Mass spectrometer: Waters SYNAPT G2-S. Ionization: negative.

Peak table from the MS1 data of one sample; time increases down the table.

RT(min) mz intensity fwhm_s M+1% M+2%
6.87 385.936 3.1e2 17 - -
6.87 234.872 2.5e2 26 - -
6.87 634.795 2.2e2 13 - -
6.89 536.881 3.2e2 9 - -
6.89 478.843 2.3e2 23 - -
6.89 754.796 1.8e2 6 - -
6.91 301.129 4.4e2 12 - -
6.91 309.101 4.0e2 9 - -
6.91 728.846 2.8e2 44 - -
6.91 292.920 2.4e2 10 - -
6.91 176.960 2.2e2 29 - -
6.92 660.858 3.9e2 44 - -
6.92 136.935 2.8e2 13 - -
6.92 246.921 2.7e2 9 - -
6.92 131.970 2.0e2 15 - -
6.92 344.936 1.9e2 12 - -
6.92 796.833 1.7e2 8 - -
6.94 439.271 5.1e2 7 - -
6.94 155.948 1.9e2 8 - -
6.96 466.888 5.1e2 11 - -
6.96 196.025 3.3e2 33 - -
6.96 176.929 3.1e2 36 - -
6.96 162.955 2.6e2 25 - -
6.96 151.923 1.9e2 5 - -
6.99 213.015 5.4e2 17 - -
6.99 498.288 4.6e2 5 - -
6.99 724.868 3.9e2 20 - -
6.99 184.876 3.4e2 25 - -
6.99 400.868 2.8e2 19 - -
6.99 308.913 2.5e2 12 - -
6.99 686.818 2.1e2 20 - -
6.99 216.944 1.9e2 22 - -
6.99 197.991 1.8e2 10 - -
6.99 452.884 1.8e2 7 - -
6.99 228.893 1.7e2 16 - -
6.99 400.906 1.5e2 9 - -
7.00 494.909 2.1e2 21 - -
7.00 626.872 1.5e2 9 - -
7.02 271.876 1.9e2 10 - -
7.02 440.852 1.9e2 15 - -
